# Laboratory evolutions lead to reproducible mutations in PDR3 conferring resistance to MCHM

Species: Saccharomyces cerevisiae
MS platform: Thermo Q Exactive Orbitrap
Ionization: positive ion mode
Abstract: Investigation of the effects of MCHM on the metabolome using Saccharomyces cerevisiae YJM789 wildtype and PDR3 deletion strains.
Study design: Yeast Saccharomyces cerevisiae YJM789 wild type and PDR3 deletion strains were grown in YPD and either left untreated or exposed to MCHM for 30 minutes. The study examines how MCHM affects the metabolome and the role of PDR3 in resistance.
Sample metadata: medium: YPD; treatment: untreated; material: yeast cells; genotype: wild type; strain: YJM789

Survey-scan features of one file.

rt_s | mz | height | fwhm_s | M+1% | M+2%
143 | 405.685 | 4.8e5 | 4 | 46 | -
143 | 412.144 | 4.5e5 | 4 | - | -
143 | 590.242 | 3.7e5 | 3 | - | -
143 | 252.663 | 3.4e5 | 4 | - | -
143 | 631.270 | 2.7e5 | 4 | - | -
143 | 376.146 | 2.5e5 | 3 | - | -
143 | 400.183 | 2.4e5 | 4 | - | -
143 | 324.060 | 2.3e5 | 10 | - | -
143 | 259.154 | 1.7e5 | 7 | - | -
143 | 226.119 | 1.5e5 | 8 | - | -
143 | 230.150 | 1.5e5 | 4 | - | -
143 | 61.049 | 1.4e5 | 6 | - | -
143 | 143.082 | 9.9e4 | 8 | - | -
143 | 132.036 | 8.9e4 | 6 | - | -
143 | 394.194 | 1.8e6 | 3 | - | -
143 | 399.193 | 1.5e6 | 4 | 34 | -
143 | 453.720 | 1.4e6 | 3 | 50 | -
143 | 139.575 | 1.3e6 | 3 | - | -
143 | 319.645 | 1.2e6 | 4 | 30 | -
143 | 547.269 | 9.5e5 | 4 | 53 | -
143 | 135.582 | 7.4e5 | 4 | - | -
143 | 441.702 | 7.3e5 | 3 | - | -
143 | 390.693 | 6.8e5 | 3 | 38 | -
143 | 662.275 | 6.7e5 | 4 | - | -
143 | 638.282 | 4.9e5 | 3 | - | -
143 | 213.124 | 4.1e5 | 3 | - | -
143 | 318.055 | 3.2e5 | 5 | - | -
143 | 107.066 | 2.8e5 | 3 | - | -
143 | 249.674 | 2.8e5 | 5 | - | -
143 | 259.129 | 2.5e5 | 3 | - | -
143 | 83.066 | 1.6e5 | 6 | - | -
143 | 534.217 | 1.6e5 | 4 | - | -
143 | 127.087 | 1.5e5 | 3 | - | -
143 | 85.029 | 1.4e5 | 6 | - | -
143 | 136.076 | 1.0e5 | 5 | - | -
143 | 160.061 | 9.5e4 | 19 | - | -
144 | 287.077 | 1.7e6 | 4 | - | -
144 | 212.140 | 9.6e5 | 3 | - | -
144 | 448.168 | 7.6e5 | 3 | - | -
144 | 115.069 | 5.9e5 | 4 | - | -
144 | 219.134 | 4.9e5 | 3 | - | -
144 | 102.079 | 4.1e5 | 3 | - | -
144 | 610.781 | 4.0e5 | 4 | - | -
144 | 546.771 | 3.5e5 | 3 | - | -
144 | 289.643 | 3.4e5 | 2 | - | -
144 | 217.155 | 3.1e5 | 3 | - | -
144 | 196.017 | 2.6e5 | 27 | - | -
144 | 359.691 | 2.5e5 | 3 | - | -
144 | 619.297 | 2.3e5 | 3 | - | -
144 | 401.287 | 1.9e5 | 4 | - | -
144 | 621.772 | 1.8e5 | 3 | - | -
145 | 402.199 | 1.7e6 | 3 | - | -
145 | 434.196 | 1.1e6 | 3 | - | -
145 | 469.715 | 1.0e6 | 4 | 45 | -
145 | 197.092 | 7.8e5 | 3 | - | -
145 | 558.253 | 6.9e5 | 3 | - | -
145 | 235.671 | 6.5e5 | 4 | - | -
145 | 201.148 | 5.9e5 | 5 | - | -
145 | 336.229 | 4.9e5 | 3 | - | -
145 | 191.626 | 3.5e5 | 5 | - | -
145 | 261.037 | 3.5e5 | 12 | - | -
145 | 243.027 | 2.6e5 | 37 | - | -
145 | 248.137 | 2.3e5 | 3 | - | -
145 | 582.823 | 2.2e5 | 3 | - | -
145 | 112.051 | 1.9e5 | 10 | - | -
145 | 240.098 | 1.5e5 | 3 | - | -
145 | 178.071 | 1.5e5 | 10 | - | -
145 | 470.334 | 1.3e5 | 3 | - | -
145 | 88.510 | 1.0e5 | 5 | - | -
145 | 117.103 | 9.7e4 | 18 | - | -
146 | 188.074 | 2.5e6 | 3 | - | -
146 | 247.140 | 1.9e6 | 3 | - | -
146 | 168.082 | 7.6e5 | 3 | - | -
146 | 505.731 | 7.6e5 | 3 | 50 | -
146 | 124.074 | 6.5e5 | 3 | - | -
146 | 267.643 | 5.4e5 | 2 | - | -
146 | 335.156 | 4.9e5 | 3 | - | -
146 | 373.281 | 4.7e5 | 3 | - | -
146 | 242.666 | 4.6e5 | 3 | - | -
146 | 173.202 | 3.9e5 | 7 | - | -
146 | 229.658 | 3.8e5 | 4 | - | -
146 | 225.016 | 2.7e5 | 9 | - | -
146 | 171.993 | 2.1e5 | 10 | - | -
146 | 241.130 | 2.1e5 | 3 | - | -
146 | 221.994 | 1.7e5 | 4 | - | -
146 | 615.273 | 1.5e5 | 5 | - | -
146 | 234.178 | 1.4e5 | 23 | - | -
147 | 88.076 | 1.7e6 | 4 | - | -
147 | 95.084 | 1.5e6 | 3 | - | -
147 | 89.507 | 1.4e6 | 30 | - | -
147 | 374.689 | 1.3e6 | 3 | 43 | -
147 | 170.093 | 1.3e6 | 3 | - | -
147 | 279.128 | 1.3e6 | 3 | - | -
147 | 366.214 | 1.1e6 | 2 | - | -
147 | 252.133 | 1.1e6 | 4 | - | -
147 | 108.590 | 8.5e5 | 3 | - | -
147 | 203.140 | 7.3e5 | 2 | - | -
147 | 140.068 | 5.2e5 | 3 | - | -
147 | 152.071 | 4.5e5 | 3 | - | -
147 | 392.185 | 4.4e5 | 4 | - | -
147 | 239.114 | 3.3e5 | 3 | - | -
147 | 264.181 | 2.3e5 | 3 | - | -
147 | 228.663 | 2.3e6 | 3 | 23 | -
147 | 436.691 | 2.1e6 | 3 | 41 | -
147 | 189.135 | 2.0e6 | 3 | - | -
147 | 132.555 | 1.9e6 | 3 | - | -
147 | 194.140 | 1.8e6 | 3 | - | -
147 | 193.132 | 1.4e6 | 3 | - | -
147 | 215.655 | 1.1e6 | 4 | - | -
147 | 112.041 | 1.1e6 | 3 | - | -
147 | 251.666 | 9.3e5 | 3 | - | -
147 | 81.521 | 8.7e5 | 10 | - | -
147 | 259.140 | 8.0e5 | 3 | - | -
147 | 261.650 | 6.6e5 | 3 | - | -
147 | 242.132 | 6.3e5 | 4 | - | -
147 | 224.624 | 4.5e5 | 5 | - | -
147 | 473.249 | 4.2e5 | 3 | - | -
147 | 287.172 | 3.8e5 | 3 | - | -
147 | 204.124 | 3.6e5 | 3 | - | -
147 | 256.176 | 1.6e5 | 34 | - | -
147 | 63.045 | 1.5e5 | 29 | - | -
148 | 163.595 | 2.6e6 | 3 | - | -
148 | 147.594 | 2.6e6 | 3 | - | -
148 | 266.110 | 2.6e6 | 3 | - | -
148 | 107.600 | 2.6e6 | 3 | - | -
148 | 208.647 | 2.5e6 | 3 | - | -
148 | 244.658 | 2.2e6 | 4 | - | -
148 | 121.603 | 2.0e6 | 2 | - | -
148 | 123.079 | 2.0e6 | 2 | - | -
148 | 221.643 | 1.7e6 | 2 | - | -
148 | 237.650 | 1.5e6 | 3 | - | -
148 | 347.168 | 1.5e6 | 4 | - | -
148 | 294.181 | 1.5e6 | 3 | - | -
148 | 81.045 | 1.3e6 | 5 | - | -
148 | 220.629 | 1.2e6 | 3 | - | -
148 | 170.603 | 1.2e6 | 3 | - | -
148 | 86.097 | 1.2e6 | 8 | - | -
148 | 72.081 | 1.0e6 | 6 | - | -
148 | 163.098 | 9.2e5 | 4 | - | -
148 | 131.574 | 9.2e5 | 3 | - | -
148 | 461.717 | 9.1e5 | 4 | 56 | -
148 | 186.124 | 9.0e5 | 5 | - | -
148 | 258.661 | 8.3e5 | 3 | - | -
148 | 120.081 | 8.2e5 | 4 | - | -
148 | 273.168 | 8.0e5 | 3 | - | -
148 | 243.656 | 7.6e5 | 4 | - | -
148 | 140.082 | 6.9e5 | 5 | - | -
148 | 212.121 | 6.5e5 | 3 | - | -
148 | 326.183 | 6.1e5 | 3 | - | -
148 | 262.140 | 6.1e5 | 4 | - | -
148 | 618.779 | 5.8e5 | 2 | - | -
148 | 202.119 | 5.4e5 | 4 | - | -
148 | 290.146 | 5.0e5 | 5 | - | -
148 | 219.129 | 4.9e5 | 3 | - | -
148 | 58.066 | 4.6e5 | 6 | - | -
148 | 695.379 | 4.5e5 | 5 | 71 | -
148 | 184.109 | 3.7e5 | 2 | - | -
148 | 127.123 | 3.3e5 | 3 | - | -
148 | 258.169 | 2.7e5 | 3 | - | -
148 | 391.284 | 2.6e5 | 61 | - | -
148 | 331.190 | 2.6e5 | 54 | - | -
148 | 228.117 | 2.0e5 | 5 | - | -
149 | 263.174 | 1.9e6 | 4 | - | -
149 | 207.640 | 1.8e6 | 4 | - | -
149 | 301.669 | 1.7e6 | 3 | - | -
149 | 166.121 | 1.3e6 | 6 | - | -
149 | 82.053 | 1.2e6 | 5 | - | -
149 | 60.056 | 1.2e6 | 3 | - | -
149 | 172.121 | 9.4e5 | 3 | - | -
149 | 145.577 | 8.2e5 | 3 | - | -
149 | 73.064 | 7.9e5 | 3 | - | -
149 | 229.652 | 6.3e5 | 7 | - | -
149 | 95.061 | 5.6e5 | 6 | - | -
149 | 185.608 | 4.7e5 | 8 | - | -
149 | 243.650 | 4.3e5 | 5 | - | -
149 | 143.118 | 3.8e5 | 5 | - | -
149 | 83.072 | 2.1e5 | 21 | - | -
150 | 345.225 | 2.3e6 | 3 | 16 | -
150 | 86.076 | 2.1e6 | 5 | - | -
150 | 131.104 | 2.1e6 | 5 | - | -
150 | 523.343 | 1.9e6 | 3 | - | -
150 | 106.087 | 1.4e6 | 4 | - | -
150 | 109.076 | 1.3e6 | 6 | - | -
150 | 59.049 | 1.3e6 | 4 | - | -
150 | 209.127 | 1.0e6 | 8 | - | -
150 | 447.198 | 9.6e5 | 4 | - | -
150 | 65.560 | 9.0e5 | 5 | - | -
150 | 97.069 | 8.0e5 | 4 | - | -
150 | 157.109 | 7.6e5 | 4 | - | -
150 | 86.073 | 5.1e5 | 4 | - | -
150 | 129.592 | 5.0e5 | 3 | - | -
150 | 136.056 | 4.8e5 | 3 | - | -
150 | 371.213 | 4.7e5 | 4 | - | -
150 | 292.198 | 4.5e5 | 3 | - | -
150 | 131.129 | 4.0e5 | 5 | - | -
150 | 138.066 | 2.4e5 | 9 | - | -
151 | 156.150 | 2.4e6 | 3 | - | -
151 | 230.621 | 2.1e6 | 4 | 28 | -
151 | 168.077 | 1.8e6 | 10 | - | -
151 | 197.101 | 1.6e6 | 5 | - | -
151 | 214.051 | 1.4e6 | 6 | - | -
151 | 88.562 | 1.1e6 | 6 | - | -
151 | 263.635 | 8.6e5 | 6 | - | -
151 | 87.080 | 7.1e5 | 5 | - | -
151 | 178.059 | 6.4e5 | 6 | - | -
151 | 202.079 | 5.4e5 | 3 | - | -
151 | 547.399 | 4.2e5 | 14 | - | -
151 | 111.056 | 3.9e5 | 26 | - | -
151 | 235.170 | 3.9e5 | 137 | - | -
151 | 460.233 | 3.7e5 | 4 | - | -
151 | 212.116 | 2.9e5 | 7 | - | -
151 | 222.614 | 2.5e6 | 5 | - | -
151 | 74.024 | 9.7e5 | 9 | - | -
151 | 72.081 | 7.9e5 | 15 | - | -
151 | 179.626 | 5.4e5 | 6 | - | -
151 | 176.563 | 4.9e5 | 6 | - | -
151 | 195.129 | 4.4e5 | 10 | - | -
151 | 480.699 | 3.1e5 | 6 | - | -
152 | 307.084 | 2.5e6 | 8 | 25 | -
152 | 257.161 | 1.9e6 | 5 | 28 | -
152 | 128.077 | 1.8e6 | 4 | - | -
152 | 114.595 | 1.4e6 | 5 | - | -
152 | 192.106 | 8.7e5 | 7 | - | -
152 | 127.069 | 6.2e5 | 5 | - | -
152 | 327.190 | 6.0e5 | 4 | - | -
152 | 81.045 | 5.9e5 | 24 | - | -
152 | 205.073 | 5.8e5 | 6 | - | -
152 | 158.111 | 4.6e5 | 3 | - | -
152 | 447.227 | 4.0e5 | 5 | - | -
153 | 450.251 | 2.1e6 | 5 | 46 | -
153 | 95.072 | 1.1e6 | 5 | - | -
153 | 317.219 | 1.0e6 | 6 | - | -
153 | 51.560 | 8.1e5 | 6 | - | -
153 | 236.642 | 6.4e5 | 9 | 40 | -
153 | 115.586 | 5.2e5 | 5 | - | -
153 | 513.314 | 4.0e5 | 3 | - | -
153 | 613.159 | 3.5e5 | 5 | - | -
153 | 427.095 | 3.2e5 | 6 | - | -
153 | 135.600 | 2.9e5 | 5 | - | -
153 | 83.072 | 2.8e5 | 12 | - | -
153 | 389.251 | 1.8e5 | 3 | - | -
154 | 67.055 | 2.2e6 | 6 | - | -
154 | 56.050 | 1.7e6 | 12 | - | -
154 | 72.073 | 1.7e6 | 6 | - | -
154 | 101.108 | 1.5e6 | 6 | - | -
154 | 408.198 | 1.5e6 | 4 | 33 | -
154 | 100.592 | 1.2e6 | 4 | - | -
154 | 314.674 | 1.2e6 | 6 | 39 | -
154 | 223.626 | 1.1e6 | 6 | - | -
154 | 391.186 | 9.1e5 | 4 | - | -
154 | 222.645 | 8.7e5 | 10 | 22 | -
154 | 247.038 | 5.6e5 | 6 | - | -
154 | 201.627 | 5.6e5 | 7 | - | -
154 | 195.626 | 5.1e5 | 10 | - | -
154 | 92.586 | 5.0e5 | 6 | - | -
154 | 138.099 | 4.9e5 | 3 | - | -
154 | 131.084 | 4.0e5 | 4 | - | -
154 | 243.145 | 3.7e5 | 3 | - | -
154 | 347.138 | 3.2e5 | 3 | - | -
154 | 446.243 | 3.0e5 | 3 | - | -
154 | 82.066 | 2.9e5 | 5 | - | -
154 | 312.167 | 2.9e5 | 6 | - | -
154 | 218.150 | 2.8e5 | 3 | - | -
154 | 402.246 | 2.6e5 | 6 | - | -
154 | 199.606 | 2.6e5 | 3 | - | -
154 | 414.271 | 2.3e5 | 4 | - | -
154 | 97.040 | 2.1e5 | 10 | - | -
155 | 181.126 | 1.5e6 | 10 | - | -
155 | 250.153 | 1.1e6 | 5 | - | -
155 | 134.094 | 6.6e5 | 5 | - | -
155 | 361.183 | 6.5e5 | 5 | - | -
155 | 156.587 | 6.1e5 | 5 | - | -
155 | 171.113 | 5.2e5 | 4 | - | -
155 | 121.105 | 4.6e5 | 4 | - | -
155 | 361.245 | 4.2e5 | 8 | - | -
155 | 568.837 | 4.1e5 | 4 | 83 | -
155 | 499.299 | 4.0e5 | 4 | - | -
155 | 103.579 | 2.5e5 | 5 | - | -
155 | 118.123 | 1.8e5 | 8 | - | -
155 | 157.097 | 1.7e5 | 6 | - | -
155 | 181.095 | 2.3e6 | 4 | 12 | -
155 | 195.603 | 2.0e6 | 5 | - | -
155 | 275.071 | 8.9e5 | 4 | - | -
155 | 338.183 | 7.3e5 | 4 | - | -
155 | 200.632 | 6.5e5 | 5 | - | -
155 | 390.198 | 6.0e5 | 3 | - | -
155 | 214.119 | 4.3e5 | 6 | - | -
155 | 61.039 | 3.4e5 | 35 | - | -
155 | 197.076 | 3.0e5 | 4 | - | -
155 | 156.042 | 2.9e5 | 9 | - | -
155 | 444.281 | 2.9e5 | 6 | - | -
155 | 94.571 | 2.1e5 | 4 | - | -
155 | 231.065 | 2.0e5 | 3 | - | -
155 | 112.051 | 2.0e5 | 5 | - | -
155 | 171.077 | 1.8e5 | 6 | - | -
155 | 126.055 | 1.8e5 | 6 | - | -
155 | 117.066 | 1.6e5 | 7 | - | -
155 | 151.035 | 1.5e5 | 5 | - | -
156 | 166.108 | 2.7e6 | 5 | 14 | -
156 | 331.209 | 1.7e6 | 5 | - | -
156 | 121.069 | 9.2e5 | 7 | - | -
156 | 169.595 | 7.9e5 | 4 | - | -
156 | 476.210 | 5.5e5 | 4 | - | -
156 | 241.130 | 4.6e5 | 6 | - | -
156 | 383.720 | 3.5e5 | 4 | - | -
156 | 418.266 | 2.5e5 | 6 | - | -
156 | 380.337 | 2.1e5 | 6 | - | -
157 | 144.108 | 2.6e6 | 6 | - | -
157 | 556.321 | 1.9e6 | 6 | 26 | -
157 | 124.096 | 1.4e6 | 5 | - | -
157 | 528.315 | 1.4e6 | 6 | 31 | -
157 | 117.139 | 7.4e5 | 4 | - | -
157 | 133.061 | 6.9e5 | 22 | - | -
157 | 448.204 | 6.4e5 | 3 | - | -
157 | 472.707 | 5.9e5 | 5 | 64 | -
157 | 167.093 | 5.5e5 | 4 | - | -
157 | 634.318 | 4.6e5 | 3 | - | -
157 | 124.087 | 4.0e5 | 3 | - | -
157 | 230.642 | 3.9e5 | 8 | - | -
157 | 144.609 | 3.6e5 | 6 | - | -
157 | 724.381 | 3.4e5 | 3 | 88 | -
157 | 403.231 | 2.9e5 | 11 | - | -
157 | 136.076 | 2.7e5 | 13 | - | -
157 | 274.151 | 2.7e5 | 6 | - | -
157 | 307.132 | 2.5e5 | 5 | - | -
157 | 459.743 | 2.3e5 | 5 | - | -
157 | 357.213 | 1.6e5 | 3 | - | -
158 | 264.661 | 2.6e6 | 6 | 25 | -
158 | 308.687 | 2.5e6 | 4 | 36 | -
158 | 98.985 | 2.3e6 | 54 | - | -
158 | 202.598 | 2.0e6 | 4 | - | -
158 | 140.011 | 1.7e6 | 53 | - | -
158 | 310.177 | 1.5e6 | 5 | - | -
158 | 231.601 | 1.5e6 | 6 | - | -
158 | 249.145 | 1.3e6 | 6 | 26 | -
158 | 155.592 | 1.3e6 | 6 | - | -
158 | 143.100 | 1.0e6 | 10 | - | -
158 | 253.117 | 9.8e5 | 4 | - | -
158 | 272.640 | 9.2e5 | 4 | - | -
158 | 416.196 | 7.4e5 | 4 | - | -
158 | 123.089 | 7.2e5 | 4 | - | -
158 | 202.119 | 6.8e5 | 10 | - | -
158 | 176.105 | 6.2e5 | 6 | - | -
158 | 389.240 | 5.3e5 | 11 | - | -
158 | 404.189 | 3.9e5 | 3 | - | -
158 | 459.600 | 3.8e5 | 6 | - | -
158 | 237.637 | 3.4e5 | 12 | - | -
158 | 283.140 | 2.9e5 | 7 | - | -
158 | 573.817 | 2.9e5 | 4 | - | -
158 | 497.283 | 2.7e5 | 4 | - | -
158 | 487.712 | 2.5e5 | 4 | - | -
158 | 356.193 | 2.2e5 | 3 | - | -
158 | 149.064 | 2.1e5 | 10 | - | -
158 | 160.586 | 2.1e5 | 5 | - | -
158 | 180.087 | 2.1e5 | 10 | - | -
159 | 411.235 | 1.4e6 | 4 | 42 | -
159 | 343.186 | 1.1e6 | 3 | - | -
159 | 242.562 | 1.0e6 | 4 | - | -
159 | 724.410 | 6.4e5 | 6 | 35 | -
159 | 188.176 | 6.2e5 | 9 | - | -
159 | 249.619 | 6.1e5 | 9 | - | -
159 | 236.648 | 5.6e5 | 11 | - | -
159 | 114.055 | 5.1e5 | 24 | - | -
159 | 472.288 | 4.1e5 | 6 | - | -
159 | 113.518 | 2.8e5 | 13 | - | -
159 | 295.160 | 2.7e5 | 3 | - | -
159 | 462.194 | 2.5e5 | 3 | - | -
159 | 272.161 | 2.2e5 | 4 | - | -
159 | 123.081 | 2.1e5 | 6 | - | -
159 | 292.625 | 1.8e6 | 3 | - | -
159 | 301.667 | 1.3e6 | 5 | 34 | -
159 | 337.198 | 7.3e5 | 4 | - | -
159 | 397.220 | 4.2e5 | 6 | - | -
159 | 250.166 | 3.6e5 | 6 | - | -
159 | 217.598 | 2.3e5 | 3 | - | -
160 | 285.120 | 2.4e6 | 5 | - | -
160 | 160.085 | 1.7e6 | 8 | - | -
160 | 717.890 | 1.6e6 | 4 | 81 | -
160 | 319.162 | 1.5e6 | 5 | - | -
160 | 438.738 | 1.3e6 | 3 | - | -
160 | 303.203 | 1.2e6 | 5 | - | -
160 | 243.158 | 1.0e6 | 6 | - | -
160 | 337.172 | 9.6e5 | 5 | - | -
160 | 553.766 | 8.1e5 | 3 | - | -
160 | 209.637 | 7.2e5 | 10 | - | -
160 | 266.148 | 7.1e5 | 5 | - | -
160 | 223.635 | 6.9e5 | 10 | - | -
160 | 361.701 | 5.0e5 | 3 | - | -
160 | 180.598 | 4.6e5 | 3 | - | -
160 | 278.676 | 4.5e5 | 4 | - | -
160 | 335.643 | 4.2e5 | 4 | - | -
160 | 313.648 | 3.7e5 | 6 | - | -
160 | 207.111 | 2.9e5 | 7 | - | -
160 | 217.105 | 2.2e5 | 6 | - | -
160 | 86.061 | 1.9e5 | 12 | - | -
161 | 188.116 | 2.4e6 | 9 | 17 | -
161 | 363.711 | 1.5e6 | 4 | 35 | -
161 | 271.104 | 1.4e6 | 4 | - | -
161 | 379.694 | 1.3e6 | 5 | 35 | -
161 | 221.109 | 9.0e5 | 4 | - | -
